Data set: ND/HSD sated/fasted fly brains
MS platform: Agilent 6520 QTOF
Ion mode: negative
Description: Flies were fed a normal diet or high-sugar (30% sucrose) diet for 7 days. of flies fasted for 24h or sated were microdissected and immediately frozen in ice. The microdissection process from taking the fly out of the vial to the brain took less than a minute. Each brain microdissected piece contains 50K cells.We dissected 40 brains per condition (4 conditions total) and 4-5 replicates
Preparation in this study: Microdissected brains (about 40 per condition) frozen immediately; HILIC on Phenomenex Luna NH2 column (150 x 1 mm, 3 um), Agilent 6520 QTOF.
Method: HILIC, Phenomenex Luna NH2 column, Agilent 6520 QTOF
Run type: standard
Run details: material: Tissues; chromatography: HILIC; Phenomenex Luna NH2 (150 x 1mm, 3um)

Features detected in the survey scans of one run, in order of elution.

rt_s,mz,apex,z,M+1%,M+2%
1571,379.910,1.0e3,-,-,-
1571,544.846,1.0e3,1,43,37
1571,864.741,9.5e2,-,-,-
1571,562.837,7.3e2,-,-,-
1571,319.888,6.5e2,-,-,-
1572,625.922,1.5e3,-,-,-
1572,687.940,1.0e3,-,-,-
1572,288.916,7.4e2,-,-,-
1572,276.876,7.1e2,-,-,-
1573,545.943,1.9e3,1,19,-
1573,544.945,1.6e3,-,-,-
1573,399.864,1.2e3,-,-,-
1573,623.825,8.9e2,-,-,-
1573,684.790,8.9e2,-,-,-
1573,698.763,6.9e2,-,-,-
1573,624.819,6.8e2,-,-,-
1573,384.967,6.8e2,-,-,-
1573,519.987,6.1e2,-,-,-
1574,587.937,1.9e3,-,-,-
1574,603.915,1.5e3,-,-,-
1574,662.940,1.4e3,1,55,-
1574,516.835,7.8e2,-,-,-
1574,865.741,7.6e2,-,-,-
1574,669.925,7.5e2,-,-,-
1574,805.772,6.3e2,-,-,-
1574,645.931,6.2e2,-,-,-
1575,721.907,1.5e3,1,35,-
1575,761.767,1.2e3,-,-,-
1575,638.030,1.2e3,-,-,-
1575,521.004,9.0e2,-,-,-
1575,702.796,8.7e2,1,34,-
1575,337.060,7.0e2,-,-,-
1575,513.974,6.5e2,-,-,-
1576,176.937,9.9e2,-,-,-
1576,739.910,9.7e2,1,46,-
1576,581.965,8.3e2,-,-,-
1576,463.977,7.8e2,-,-,-
1576,786.761,7.6e2,-,-,-
1576,665.912,6.2e2,-,-,-
1577,596.820,1.8e3,-,-,-
1577,699.799,1.1e3,-,-,-
1577,78.960,7.7e2,-,-,-
1577,521.851,7.2e2,-,-,-
1577,703.902,6.9e2,-,-,-
1577,778.773,6.7e2,-,-,-
1577,524.965,6.6e2,-,-,-
1578,379.914,9.7e2,-,-,-
1578,312.978,9.4e2,-,-,-
1578,604.819,7.4e2,-,-,-
1578,452.821,6.5e2,-,-,-
1578,431.838,6.2e2,-,-,-
1579,681.793,1.6e3,-,-,-
1579,560.806,1.5e3,-,-,-
1579,683.792,1.2e3,-,-,-
1579,640.783,1.1e3,-,-,-
1579,726.797,8.3e2,-,-,-
1579,408.879,7.4e2,-,-,-
1580,292.089,6.7e2,-,-,-
1581,314.891,1.2e3,-,-,-
1581,478.838,1.0e3,-,-,-
1581,390.868,7.5e2,-,-,-
1581,735.768,6.5e2,-,-,-
1582,372.866,1.6e3,-,-,-
1582,379.909,1.0e3,-,-,-
1582,838.744,9.7e2,-,-,-
1582,701.799,9.5e2,-,-,-
1582,762.772,8.6e2,-,-,-
1582,275.015,7.1e2,-,-,-
1582,397.043,6.2e2,-,-,-
1583,597.823,9.4e2,-,-,-
1583,275.018,9.2e2,-,-,-
1583,313.900,7.5e2,-,-,-
1583,742.763,7.2e2,-,-,-
1583,285.096,6.7e2,-,-,-
1583,372.965,6.5e2,-,-,-
1584,317.890,8.7e2,-,-,-
1584,984.001,6.2e2,-,-,-
1585,330.849,8.7e2,-,-,-
1585,98.953,8.5e2,-,-,-
1585,390.860,6.3e2,-,-,-
1586,191.019,7.7e2,-,-,-
1586,198.953,6.4e2,-,-,-
1586,882.746,6.1e2,-,-,-
1587,630.795,7.3e2,-,-,-
1588,332.894,7.7e2,-,-,-
1588,736.769,7.0e2,-,-,-
1589,338.984,1.1e3,-,-,-
1589,318.516,7.1e2,-,-,-
1590,311.904,1.8e3,-,-,-
1590,212.912,9.4e2,-,-,-
1590,340.899,6.3e2,-,-,-
1590,698.768,6.2e2,-,-,-
1591,314.895,1.2e3,-,-,-
1591,150.939,1.0e3,-,-,-
1591,516.800,9.1e2,-,-,-
1591,337.065,7.5e2,-,-,-
1591,613.785,7.2e2,-,-,-
1591,356.993,6.9e2,-,-,-
1592,490.801,1.7e3,-,-,-
1592,408.825,6.4e2,-,-,-
1592,555.813,6.3e2,-,-,-
1593,186.976,1.4e3,-,-,-
1593,595.800,9.2e2,-,-,-
1594,275.882,9.1e2,-,-,-
1594,272.884,7.3e2,-,-,-
1595,312.985,8.9e2,-,-,-
1595,364.892,8.5e2,-,-,-
1595,491.801,7.9e2,-,-,-
1595,983.994,7.1e2,-,-,-
1597,596.813,1.4e3,-,-,-
1597,134.973,7.3e2,-,-,-
1598,392.853,7.2e2,-,-,-
1599,196.904,1.3e3,-,-,-
1599,1041.034,1.2e3,-,-,-
1599,734.770,1.2e3,-,-,-
1599,550.767,8.8e2,-,-,-
1599,434.970,6.2e2,-,-,-
1600,313.901,6.7e2,-,-,-
1600,287.915,6.7e2,-,-,-
1601,191.019,9.1e2,-,-,-
1602,176.046,1.3e3,-,-,-
1602,537.807,1.0e3,-,-,-
1602,272.879,8.1e2,-,-,-
1603,595.790,1.0e3,-,-,-
1604,176.933,1.1e3,-,-,-
1604,332.891,7.3e2,-,-,-
1604,400.858,6.6e2,-,-,-
1605,191.022,7.8e2,-,-,-
1605,716.761,7.7e2,-,-,-
1606,374.858,1.0e3,-,-,-
1606,312.981,8.7e2,-,-,-
1606,1000.933,8.5e2,-,-,-
1606,581.815,7.9e2,1,53,-
1607,554.818,1.1e3,1,42,-
1607,276.929,8.5e2,-,-,-
1607,551.818,7.1e2,-,-,-
1609,192.904,1.7e3,-,-,-
1609,254.909,1.0e3,-,-,-
1609,285.095,7.8e2,-,-,-
1609,648.808,6.7e2,-,-,-
1610,733.770,7.3e2,-,-,-
1610,296.883,6.8e2,-,-,-
1611,122.035,1.7e3,-,-,-
1611,272.883,9.3e2,-,-,-
1611,438.885,6.1e2,-,-,-
1612,330.850,9.2e2,-,-,-
1612,295.890,8.2e2,-,-,-
1612,559.810,7.5e2,-,-,-
1613,260.920,1.9e3,-,-,-
1613,132.937,1.8e3,-,-,-
1613,198.999,1.2e3,-,-,-
1613,233.045,8.5e2,-,-,-
1613,320.888,7.1e2,-,-,-
1613,176.981,6.2e2,-,-,-
1614,137.937,1.7e3,-,-,-
1614,595.800,1.0e3,-,-,-
1614,212.914,9.8e2,-,-,-
1614,604.814,9.2e2,-,-,-
1614,735.765,8.3e2,1,68,-
1614,252.923,8.3e2,-,-,-
1614,98.953,7.9e2,-,-,-
1614,812.760,6.4e2,-,-,-
1615,138.937,1.3e3,-,-,-
1615,364.892,1.2e3,-,-,-
1615,379.911,1.2e3,-,-,-
1615,253.020,1.1e3,-,-,-
1615,581.814,9.6e2,-,-,-
1615,630.795,9.2e2,-,-,-
1615,356.993,8.5e2,-,-,-
1615,96.971,8.3e2,-,-,-
1615,340.903,7.8e2,-,-,-
1615,276.878,7.3e2,-,-,-
1615,362.048,7.2e2,-,-,-
1615,168.963,6.6e2,-,-,-
1615,235.921,6.4e2,-,-,-
1615,709.771,6.2e2,-,-,-
1616,452.826,6.7e2,-,-,-
1616,561.816,6.4e2,-,-,-
1617,77.041,1.5e3,-,-,-
1617,318.511,1.1e3,-,-,-
1617,374.854,1.1e3,-,-,-
1617,134.975,8.7e2,-,-,-
1617,516.801,8.4e2,-,-,-
1617,459.831,7.4e2,-,-,-
1617,516.852,7.0e2,-,-,-
1617,708.780,6.7e2,-,-,-
1618,354.957,1.3e3,-,-,-
1618,276.934,1.2e3,-,-,-
1618,319.888,7.5e2,-,-,-
1618,1000.930,7.5e2,-,-,-
1618,198.956,6.6e2,-,-,-
1618,865.743,6.4e2,-,-,-
1618,598.821,6.4e2,-,-,-
1618,1074.429,6.2e2,-,-,-
1619,254.907,1.3e3,-,-,-
1619,155.061,1.1e3,-,-,-
1619,658.796,1.0e3,-,-,-
1619,317.895,7.4e2,-,-,-
1619,397.044,6.6e2,-,-,-
1619,271.881,6.6e2,-,-,-
